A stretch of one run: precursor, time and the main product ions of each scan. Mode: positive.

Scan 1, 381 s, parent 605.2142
220.9197, 33
222.9953, 27
233.0294, 26
243.9491, 41
245.9614, 33
315.1911, 26
329.0102, 27
338.1009, 28
358.1364, 26
371.1834, 31
394.3411, 32
437.2392, 30
456.4908, 44
522.2353, 29
537.3917, 100
541.2949, 32
573.0829, 29
587.6537, 31
590.2136, 29
600.7526, 31
603.2675, 28
603.4161, 28

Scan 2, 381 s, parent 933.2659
107.1195, 30
129.9899, 38
203.7912, 37
285.1091, 34
357.1465, 27
374.1649, 27
375.1704, 25
419.1443, 25
419.1829, 49
419.2197, 31
421.2272, 31
462.9558, 39
507.1188, 31
522.0579, 27
537.3917, 100
538.3953, 58
539.3913, 66
540.4014, 29
637.7552, 31
671.0086, 26
683.3245, 24
769.3777, 24

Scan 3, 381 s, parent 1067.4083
129.9876, 45
132.9794, 37
135.0022, 45
226.9476, 43
243.9429, 48
309.9027, 42
312.1773, 37
313.2085, 41
352.0421, 36
371.1553, 67
372.1541, 42
495.2005, 40
515.2410, 48
537.3790, 91
538.4186, 42
553.3851, 100
554.3771, 81
555.3512, 37
618.8087, 38
620.0520, 38
705.9794, 47
770.4435, 39

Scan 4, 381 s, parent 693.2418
107.9657, 100
135.0762, 68
173.0862, 56
208.9489, 56
226.9506, 70
233.1418, 78
268.0647, 76
301.1398, 100
313.1768, 66
340.0800, 50
357.1164, 64
371.1546, 92
371.9353, 52
413.2730, 66
421.2372, 60
459.1694, 60
530.8256, 90
537.4144, 100
556.3312, 74
659.3412, 70
691.1559, 52
691.3391, 82

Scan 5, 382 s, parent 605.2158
159.9294, 64
221.1891, 100
261.1947, 68
296.1803, 65
315.1887, 83
317.1200, 57
317.1944, 51
336.2701, 49
338.1889, 68
339.0826, 56
371.1491, 56
372.8304, 48
401.0923, 71
408.1991, 62
419.1649, 51
437.2303, 59
515.4626, 89
537.3789, 51
537.4098, 54
538.3794, 78
565.3954, 59
603.3754, 49

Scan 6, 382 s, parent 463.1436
107.9720, 56
127.0402, 94
133.0645, 69
135.0901, 82
145.0308, 60
156.0786, 69
186.0920, 60
215.0827, 57
233.1237, 56
234.0180, 68
241.1565, 65
243.1262, 59
265.0721, 79
337.1685, 63
365.1409, 71
377.2088, 60
378.2261, 82
383.1578, 66
385.3426, 60
406.0546, 71
419.1856, 100
454.5159, 63

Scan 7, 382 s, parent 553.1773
134.9930, 12
166.8308, 16
199.0965, 18
223.1321, 14
232.8776, 16
238.9978, 12
289.1664, 16
310.8987, 21
313.1875, 15
336.0877, 12
371.1874, 13
374.0535, 16
377.1315, 12
425.2213, 13
429.1333, 12
474.3131, 14
486.8172, 12
502.2054, 12
545.2290, 11
550.6425, 11
551.1517, 12
551.3527, 100

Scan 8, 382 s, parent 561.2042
170.9172, 73
203.0617, 84
258.9127, 82
288.8145, 75
297.1641, 73
301.0882, 75
346.2631, 78
372.1582, 76
381.3212, 76
393.2057, 71
394.2040, 90
402.9724, 69
416.0982, 78
418.9245, 71
420.4658, 84
442.2769, 76
477.2434, 82
498.7770, 71
512.5703, 76
530.9313, 96
545.1175, 82
550.8668, 100

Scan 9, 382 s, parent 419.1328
146.9594, 75
146.9836, 100
162.0912, 79
171.0629, 67
195.0592, 81
200.1567, 27
223.1173, 77
261.1111, 98
262.9377, 21
284.9479, 56
293.1355, 75
297.2636, 73
312.2935, 67
330.1088, 23
333.1242, 19
334.9721, 85
389.2751, 77
395.8565, 77
398.3035, 75
401.4317, 52
403.2641, 29
415.1203, 25

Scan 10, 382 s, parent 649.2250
137.0100, 46
239.8570, 40
289.1528, 46
297.9091, 35
315.1948, 26
337.0699, 45
347.8203, 37
371.1695, 100
372.1505, 43
373.1648, 30
377.1817, 40
379.2060, 32
380.1600, 46
385.1750, 39
386.1830, 48
467.1708, 43
548.9485, 27
553.1814, 34
567.1146, 24
603.4291, 36
620.9844, 36
640.6489, 33

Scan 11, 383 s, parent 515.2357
104.9987, 24
113.0367, 11
115.0219, 58
119.0283, 12
122.9225, 12
133.0290, 26
143.0169, 100
144.0137, 11
145.0210, 25
161.0268, 9
218.1917, 10
253.7472, 10
263.1149, 15
291.0643, 11
309.9410, 14
320.9196, 10
349.1946, 12
371.1649, 11
415.2333, 10
456.2694, 11
460.3469, 10
467.5359, 13

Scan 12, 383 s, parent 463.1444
96.0740, 66
127.0454, 81
130.9947, 66
156.0791, 76
186.0835, 68
195.9857, 76
199.0148, 61
199.0973, 76
216.0976, 100
217.1082, 69
222.9743, 76
226.0758, 61
312.9406, 68
314.2094, 61
337.1646, 71
377.1933, 63
385.2835, 71
386.3038, 63
419.2255, 81
435.1526, 69
437.2184, 76
458.1461, 66

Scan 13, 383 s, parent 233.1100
105.0674, 27
106.0748, 34
121.0103, 24
121.0628, 25
128.0614, 30
132.0606, 24
133.0631, 50
133.1033, 31
143.0433, 36
145.0953, 27
146.0655, 28
149.0998, 29
158.1071, 30
159.1179, 36
161.0990, 96
173.0965, 37
176.9830, 29
188.1035, 33
192.1319, 27
203.1409, 55
217.0525, 36
217.1584, 100

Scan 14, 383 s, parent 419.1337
123.0903, 92
155.0655, 74
172.0376, 24
173.0730, 77
184.0124, 47
189.1093, 53
199.0907, 74
200.0832, 100
209.0955, 53
292.1247, 55
293.1338, 52
295.1224, 55
296.2724, 47
297.2186, 40
313.2047, 50
320.2177, 47
323.2020, 69
347.1780, 53
351.3252, 66
365.7430, 55
396.9378, 23
414.0135, 48

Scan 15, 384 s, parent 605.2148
231.0283, 64
243.1290, 91
243.9365, 59
283.0760, 66
290.9455, 71
303.2778, 79
324.8607, 48
328.1585, 52
371.1754, 59
375.2507, 84
378.8917, 70
434.0282, 57
450.2779, 63
508.7602, 82
517.3616, 82
535.4482, 61
537.3818, 100
537.3990, 98
538.3901, 77
539.4111, 48
565.1219, 57
565.3043, 80

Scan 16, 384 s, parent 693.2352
224.1676, 50
254.9120, 66
263.0891, 50
269.9545, 52
288.8547, 53
318.9901, 55
320.8661, 84
351.1312, 66
371.1642, 100
372.1501, 62
375.2472, 56
387.1414, 55
419.1929, 61
508.1498, 55
527.9906, 53
537.3981, 55
552.4507, 52
615.7227, 56
651.3874, 53
657.3083, 55
673.9500, 62
691.4485, 55

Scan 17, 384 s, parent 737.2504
234.9930, 75
243.9489, 60
309.0132, 46
327.9603, 57
371.1640, 48
372.1559, 51
375.2433, 51
386.8947, 51
402.1093, 57
455.2836, 100
524.7942, 54
535.0753, 49
537.3809, 89
537.4304, 48
551.1136, 48
565.1439, 65
583.3719, 55
642.0997, 54
665.4312, 51
683.4072, 49
733.2169, 63
735.4242, 68

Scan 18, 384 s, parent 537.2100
175.0473, 32
183.1088, 29
212.0468, 38
234.9975, 69
245.7861, 32
259.0754, 35
263.1275, 37
291.9474, 36
306.8684, 30
314.9114, 32
335.0441, 43
369.2183, 100
371.2478, 33
372.1534, 33
385.8418, 29
391.7598, 38
425.2079, 31
438.0589, 28
446.5474, 37
465.3947, 43
528.2826, 40
534.3566, 37

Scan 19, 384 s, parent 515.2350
105.0012, 32
115.0242, 14
117.0927, 12
122.0919, 14
128.9547, 16
133.0316, 28
135.0273, 14
143.0168, 100
143.0615, 13
144.0159, 22
144.9945, 13
145.0114, 17
159.1095, 15
162.0249, 16
179.0407, 16
227.0712, 27
310.2035, 15
316.0603, 19
330.2236, 12
349.0565, 14
371.1609, 14
505.6533, 13

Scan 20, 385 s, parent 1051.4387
537.3938, 100
538.3954, 35
539.3920, 12
540.3947, 3

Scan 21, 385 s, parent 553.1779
115.9669, 36
129.9873, 46
156.0764, 40
169.0174, 52
197.1099, 43
202.0868, 39
215.0892, 61
227.1001, 47
239.0556, 47
269.0753, 49
278.0352, 40
309.1598, 38
314.1772, 38
315.9082, 47
321.2295, 41
372.1611, 45
391.0864, 32
408.2382, 51
473.3474, 37
485.9644, 40
550.6045, 34
551.3484, 100

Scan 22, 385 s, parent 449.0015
115.0279, 8
128.0680, 8
129.0710, 6
131.0537, 6
142.0807, 6
159.0411, 8
168.0253, 6
168.0614, 6
171.0365, 7
171.0776, 8
184.0488, 10
199.0442, 12
199.0731, 17
217.9739, 6
222.1189, 7
227.0694, 100
228.0733, 8
229.0659, 7
240.9817, 7
369.1952, 9
419.1815, 10
437.1929, 6

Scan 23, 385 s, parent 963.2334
123.0475, 5
132.9884, 6
134.0785, 6
176.8001, 6
188.0623, 5
205.0770, 5
209.0306, 6
227.0688, 70
228.0768, 12
245.1250, 5
248.8757, 6
249.0509, 100
250.0571, 16
251.0607, 6
267.0608, 13
388.2734, 5
449.1544, 88
450.1580, 23
498.7135, 6
537.3934, 39
538.3954, 11
539.3988, 6

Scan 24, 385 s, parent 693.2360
107.9655, 63
155.9621, 49
158.9564, 43
199.0932, 48
227.0881, 38
228.0699, 36
303.2636, 59
306.0427, 52
311.2771, 47
321.8148, 42
323.1872, 36
332.1288, 46
338.9461, 62
371.1632, 100
372.1572, 42
376.8639, 52
397.8617, 44
461.1580, 44
537.3813, 63
565.1290, 44
644.7594, 44
686.0624, 37

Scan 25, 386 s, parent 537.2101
122.0546, 69
134.9904, 65
162.9383, 56
180.9821, 54
193.1594, 65
198.9810, 66
204.8150, 59
216.9804, 63
217.9476, 69
251.1098, 62
283.1059, 62
369.2065, 71
371.1677, 72
408.1902, 59
422.2257, 54
423.6706, 57
470.0393, 62
486.8821, 54
497.7498, 54
512.3215, 56
515.0324, 60
534.3385, 100

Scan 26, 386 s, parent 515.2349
105.0013, 46
115.0244, 59
133.0368, 23
143.0164, 100
144.0213, 19
151.0356, 17
160.9703, 16
161.0318, 27
163.0272, 17
176.1445, 13
186.9096, 16
212.1977, 15
227.0583, 17
317.0378, 16
371.1686, 18
372.1766, 15
427.2010, 21
448.2653, 17
476.3168, 22
478.7523, 16
481.1679, 14
513.4032, 16

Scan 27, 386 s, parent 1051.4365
537.3929, 100
538.3972, 42
539.3937, 12
540.3976, 2

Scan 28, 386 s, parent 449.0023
115.0920, 8
131.0515, 8
143.0837, 9
145.0856, 8
156.0616, 9
159.0410, 9
162.0351, 11
171.0802, 10
172.0819, 8
173.0859, 8
181.0678, 9
182.0681, 9
199.0759, 21
200.0746, 10
202.1519, 9
222.9058, 9
222.9682, 8
227.0699, 100
228.0217, 10
229.0726, 9
293.0369, 9
447.2924, 11

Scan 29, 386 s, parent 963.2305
209.0234, 4
227.0688, 61
228.0760, 7
229.1413, 5
249.0515, 100
250.0505, 10
267.0631, 13
349.1059, 5
365.8721, 5
366.2377, 5
371.1905, 5
372.6721, 6
407.1454, 5
447.6629, 5
448.2684, 5
449.1558, 79
450.1584, 25
451.1646, 7
537.3925, 47
538.3975, 27
539.3997, 11
565.7824, 5

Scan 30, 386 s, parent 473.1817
119.9202, 74
150.0076, 100
156.9829, 59
171.0261, 83
172.1132, 61
173.1199, 94
174.1217, 83
195.0727, 63
196.9592, 74
200.0605, 65
262.8953, 65
269.0623, 67
304.1517, 57
305.8827, 74
386.1862, 44
397.2151, 50
420.7466, 63
427.4766, 83
429.2726, 82
448.8470, 69
470.4666, 70
470.7861, 56

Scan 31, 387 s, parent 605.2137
200.1084, 70
216.9233, 51
241.1220, 60
251.2013, 59
289.1522, 52
342.9336, 52
347.0814, 55
349.2166, 63
355.0278, 77
358.8443, 62
359.3611, 60
371.1631, 93
373.2563, 63
386.2878, 53
390.9529, 59
433.2736, 67
446.5477, 66
505.4030, 84
537.3864, 82
538.3991, 81
539.3925, 100
581.5799, 56

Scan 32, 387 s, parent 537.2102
108.1332, 81
126.8548, 57
162.9714, 65
177.0571, 52
177.1234, 55
189.0901, 60
198.1426, 64
202.8998, 52
221.1178, 57
223.0813, 71
308.8907, 57
311.2564, 65
369.2090, 100
374.2609, 52
393.9575, 55
396.0223, 56
475.1754, 60
484.8819, 57
500.6627, 83
522.4578, 57
534.8312, 58
535.1489, 60

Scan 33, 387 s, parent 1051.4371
537.3940, 100
538.3974, 40
539.3939, 12

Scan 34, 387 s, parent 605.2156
180.7842, 37
184.9828, 38
198.9222, 60
199.0963, 56
213.1266, 48
219.9208, 38
233.0418, 39
241.1283, 43
242.1307, 51
250.9555, 47
254.0192, 39
289.1829, 48
319.1678, 48
333.7452, 43
343.2201, 44
352.1090, 49
389.1646, 43
486.6760, 44
537.3887, 100
538.4049, 65
602.6805, 41
603.2133, 41

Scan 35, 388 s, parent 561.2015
99.0442, 11
149.0585, 9
165.0999, 9
165.9884, 10
197.8009, 9
199.0036, 11
234.9899, 9
262.7212, 8
293.0439, 14
293.1711, 100
294.1764, 31
295.1942, 9
344.7532, 8
345.1672, 9
363.9144, 8
386.2255, 9
396.1213, 10
424.2650, 8
438.1969, 9
486.2590, 9
499.3588, 9
559.5840, 10

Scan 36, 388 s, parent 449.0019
128.9571, 44
135.1131, 33
143.0842, 36
171.0887, 34
173.0625, 46
180.1478, 44
195.1146, 34
207.0600, 31
224.0276, 26
227.0694, 100
228.0704, 42
229.0692, 32
242.9241, 33
261.1300, 33
289.0847, 28
295.0233, 26
330.1734, 29
369.1383, 29
370.1613, 41
383.1807, 35
419.1914, 36
439.1890, 26

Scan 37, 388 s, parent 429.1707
109.1040, 61
125.1546, 35
141.9125, 75
157.0802, 46
162.1112, 39
184.8854, 36
185.1507, 28
189.0984, 47
201.1205, 47
233.1264, 46
234.9960, 33
249.8878, 14
283.1865, 50
306.7154, 39
311.2943, 100
312.2825, 78
321.9973, 53
343.2177, 49
371.1754, 46
385.1858, 40
396.8941, 28

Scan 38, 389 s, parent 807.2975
147.0992, 2
228.8855, 2
293.1616, 4
297.2221, 3
369.2072, 4
371.1870, 4
429.8299, 2
436.0665, 2
458.9005, 3
473.5067, 2
477.3559, 2
499.3055, 2
536.2499, 2
537.0660, 3
537.3933, 100
538.0166, 2
538.3973, 36
538.8433, 3
539.3965, 13
540.3975, 3
541.4011, 2
671.2505, 2

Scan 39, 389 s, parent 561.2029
131.0858, 17
134.0948, 16
145.1049, 18
146.0607, 16
172.9368, 18
281.3040, 17
284.8435, 15
289.1525, 20
293.1691, 100
293.2177, 14
293.9270, 21
294.1740, 47
322.8193, 14
433.2574, 23
439.1349, 15
468.5436, 19
485.4738, 13
522.7946, 14
525.3324, 16
530.0186, 16
545.7350, 15
558.8405, 14

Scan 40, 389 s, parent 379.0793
95.0506, 41
113.1023, 68
125.0611, 100
143.0623, 32
145.1025, 34
146.1208, 54
148.8812, 61
149.0270, 53
196.1056, 44
213.1063, 38
244.1386, 10
272.2189, 40
311.2951, 32
313.2047, 39
332.1619, 39

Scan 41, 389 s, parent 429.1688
95.0817, 34
184.8936, 50
187.0023, 45
220.0920, 20
233.8777, 13
281.7983, 40
311.3000, 100
381.3324, 8
389.2039, 36
412.1892, 39
415.2090, 27

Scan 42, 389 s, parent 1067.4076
155.9797, 18
247.0924, 21
288.9224, 24
313.1722, 43
315.1732, 19
355.2307, 22
369.2111, 17
393.0771, 18
407.0935, 20
448.9106, 21
452.2735, 18
537.3729, 19
537.4205, 18
549.2277, 17
552.3994, 22
553.3718, 100
553.8832, 22
554.3711, 63
555.3763, 27
556.3871, 33
611.0647, 17
770.8630, 21

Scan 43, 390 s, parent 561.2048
122.0636, 71
126.0447, 49
133.0873, 82
159.8589, 10
171.0576, 61
272.1173, 43
276.0614, 76
281.2875, 92
282.2965, 65
295.1774, 27
298.0910, 86
311.2882, 43
359.6899, 63
371.1625, 100
372.0697, 10
385.1900, 20
429.2815, 67
451.1275, 100
490.9711, 69
558.3140, 76
559.3068, 39
559.4180, 78

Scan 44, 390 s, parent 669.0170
102.0658, 18
146.1137, 14
173.0076, 13
202.0391, 12
266.8896, 13
285.2704, 14
292.0667, 13
302.1042, 12
305.0740, 23
307.1027, 12
314.2096, 15
335.1303, 100
336.1322, 35
337.1501, 16
345.0677, 18
365.1535, 14
371.1565, 20
438.1765, 16
538.3989, 12
543.1812, 13
573.1813, 12
574.1936, 14

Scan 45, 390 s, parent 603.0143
162.9970, 18
170.9587, 22
216.0598, 19
226.9476, 17
242.1278, 18
254.0169, 38
267.0880, 24
284.2662, 19
295.0509, 17
322.2329, 24
333.2001, 18
339.0787, 21
340.0873, 19
357.2293, 20
368.1069, 27
372.1695, 18
387.1847, 19
506.1228, 17
537.3839, 100
538.3834, 20
569.3821, 17
574.1125, 26

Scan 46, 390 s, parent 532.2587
106.9957, 84
115.0179, 73
119.0154, 58
120.0141, 55
143.0158, 81
161.0337, 81
179.0198, 47
216.9823, 42
217.9802, 47
311.2882, 50
387.1730, 63
403.1802, 45
414.2609, 58
424.9462, 39
474.2771, 58
475.2712, 50
476.2176, 56
504.8174, 100
513.3543, 74
529.3684, 45
530.3699, 55
530.6010, 56

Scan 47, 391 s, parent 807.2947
106.9527, 9
226.9536, 9
292.1589, 9
294.0910, 10
295.0645, 9
295.1842, 12
297.2323, 13
315.6577, 12
371.1670, 27
372.1618, 9
385.1867, 11
407.1741, 13
482.0771, 10
517.2126, 11
537.3958, 100
538.3946, 46
540.3970, 18
542.3273, 8
559.1420, 10
559.8435, 9
636.9061, 9
740.3214, 9

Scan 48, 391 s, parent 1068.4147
264.1978, 25
313.1756, 31
343.1405, 20
360.3885, 18
376.0614, 22
382.8109, 22
422.6722, 23
464.9063, 19
474.1785, 24
495.0190, 22
537.3879, 20
538.3931, 37
539.1439, 19
543.9283, 22
552.4044, 19
553.1812, 23
553.3704, 100
554.3704, 32
555.3589, 29
556.3594, 44
575.1001, 21
825.4359, 20

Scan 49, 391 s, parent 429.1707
99.9039, 63
169.1938, 30
217.1231, 29
231.0891, 45
248.2610, 44
269.1739, 42
271.7629, 35
311.2876, 100
311.3270, 47
320.6883, 61
321.6835, 38
339.3208, 51
349.2248, 44
350.7849, 31
354.7848, 30
359.0675, 45
368.3171, 45
371.3446, 34
373.1955, 40
383.7502, 34
394.3769, 56
415.1973, 46

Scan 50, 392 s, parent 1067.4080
158.9618, 19
226.9507, 16
235.0024, 18
259.8583, 16
313.1686, 20
313.1904, 33
325.1015, 31
382.0555, 16
448.8900, 15
489.1825, 19
536.5685, 18
537.3887, 31
538.3773, 16
538.4096, 23
551.4258, 26
553.3699, 100
554.3690, 51
555.3704, 28
555.4060, 20
556.4048, 23
557.3600, 19
593.3027, 16

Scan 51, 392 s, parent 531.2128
111.0733, 57
115.0207, 97
143.0184, 100
172.1136, 61
194.9341, 44
216.1681, 43
231.2011, 38
235.1061, 62
269.1347, 25
302.8763, 66
341.3659, 51
343.0448, 36
350.9042, 42
375.1975, 52
381.1735, 38
385.1628, 38
391.3236, 56
392.4780, 51
472.2390, 42
496.8408, 47
497.3289, 51
529.3628, 55

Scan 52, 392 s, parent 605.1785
116.0830, 34
128.9572, 34
215.1335, 39
238.9978, 38
326.2724, 27
336.0730, 31
339.0752, 23
371.1452, 35
371.1721, 29
379.2253, 36
387.8784, 34
428.2596, 31
509.2322, 30
535.9648, 34
537.3110, 47
537.3885, 100
538.3941, 55
539.3706, 28
540.3926, 29
541.4063, 24
545.0384, 24
552.3391, 27

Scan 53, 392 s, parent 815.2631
105.0390, 14
158.9669, 11
206.1305, 20
225.1494, 15
260.0123, 10
329.8412, 12
345.2083, 12
353.2644, 14
369.1732, 10
387.1535, 11
471.2189, 12
477.2564, 10
537.2741, 16
537.3926, 100
538.3907, 46
539.4070, 28
540.4160, 10
557.8723, 11
578.7670, 12
668.0889, 15
720.7841, 13
811.4410, 17

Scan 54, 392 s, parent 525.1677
128.9866, 55
132.9454, 58
156.1389, 66
163.1266, 58
185.8883, 56
201.0361, 53
242.8934, 65
281.1875, 52
283.2566, 73
286.9976, 45
293.1805, 53
310.8777, 58
325.2163, 47
331.2089, 42
346.7966, 45
357.1580, 74
365.8576, 85
419.1812, 100
445.8254, 69
501.3360, 52
522.3311, 65
523.3323, 45

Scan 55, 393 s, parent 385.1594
109.0653, 84
140.9374, 23
153.0583, 100
153.0973, 47
181.0546, 46
202.1805, 36
216.8532, 38
232.0732, 26
250.0106, 45
277.8266, 20
301.9519, 42
320.3852, 49
323.1842, 5
337.2230, 55
381.8262, 18

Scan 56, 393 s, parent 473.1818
98.9849, 80
153.0555, 80
173.1280, 82
177.1155, 39
179.0676, 55
197.0767, 90
199.9622, 43
240.1127, 31
252.9870, 75
257.1924, 59
267.0651, 82
283.2502, 20
288.9630, 31
308.1812, 61
334.4147, 10
346.2405, 100
371.1564, 45
387.1532, 78
409.1321, 65
417.2719, 53
443.3282, 78
453.3027, 61

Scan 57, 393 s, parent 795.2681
133.1034, 85
243.1352, 65
277.1403, 52
277.2000, 42
279.2150, 65
295.2422, 98
298.1493, 57
325.1694, 57
369.1461, 55
371.1602, 48
394.2066, 55
419.2134, 43
438.8931, 74
483.2006, 48
537.4046, 100
538.3875, 51
540.7623, 45
589.3385, 69
600.3475, 42
731.3160, 52
760.5864, 63
793.4669, 46

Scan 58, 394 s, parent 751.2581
175.0055, 55
189.1176, 45
214.9903, 56
239.0960, 45
311.2881, 55
326.9052, 51
355.2757, 45
520.2858, 55
537.4000, 68
538.3860, 41
540.3597, 44
620.4433, 45
693.3475, 40
696.3559, 43
709.3663, 100
709.4070, 98
709.4789, 45
711.3668, 100
711.4258, 82
712.3870, 41
747.8348, 46
749.4930, 57

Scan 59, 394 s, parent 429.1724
109.0998, 49
113.1319, 54
160.9452, 60
247.1269, 74
309.1987, 38
309.2722, 46
311.2927, 100
312.2861, 20
324.1760, 75
328.7808, 8
340.9649, 42
371.1602, 37
374.6923, 69
377.9315, 25
379.3723, 15
386.1747, 49
411.2725, 52
413.3901, 65

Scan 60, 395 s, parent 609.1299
124.1170, 95
147.0679, 67
179.1102, 74
214.0254, 78
226.9505, 83
266.8537, 76
278.2845, 79
282.2863, 74
321.2442, 71
353.3351, 76
353.9564, 100
359.0407, 69
381.0366, 69
409.1360, 69
525.8160, 71
538.4068, 84
538.4506, 72
540.3920, 88
574.3697, 83
600.8644, 69
605.4885, 69
607.4000, 90

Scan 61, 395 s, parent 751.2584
132.9840, 45
177.0943, 41
184.8990, 42
226.9415, 59
254.0612, 51
280.9203, 39
333.0621, 39
362.8598, 41
371.1717, 39
390.0172, 36
395.1793, 36
463.4695, 39
579.1351, 38
618.2688, 38
695.3403, 44
709.3823, 100
710.0408, 49
710.3888, 71
711.3898, 61
741.6320, 37
747.4755, 49
749.4411, 41

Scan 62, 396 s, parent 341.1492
125.0234, 10
198.1848, 60
199.8470, 42
200.1848, 85
216.9882, 50
223.1231, 62
235.0023, 77
235.8391, 35
240.2393, 77
243.1540, 73
264.8938, 100

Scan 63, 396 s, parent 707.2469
144.9349, 71
212.8479, 47
246.1081, 50
285.0453, 68
341.2702, 60
370.2025, 56
371.1600, 49
395.0331, 53
397.2871, 51
403.2879, 58
477.4432, 53
514.5726, 72
527.8996, 47
537.3945, 100
549.4800, 47
588.1171, 56
608.2346, 47
660.6862, 71
666.7930, 62
683.7045, 49
692.0197, 64
692.3967, 58

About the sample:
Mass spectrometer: maXis
Study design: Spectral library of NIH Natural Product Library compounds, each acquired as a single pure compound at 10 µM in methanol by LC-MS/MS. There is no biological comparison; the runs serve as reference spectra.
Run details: run type: standard; material: natural product library compound MLS001141399; method: Bruker maXis qTOF, positive ESI, C18 reversed phase LC-MS/MS
Project: NIH Natural Products Library
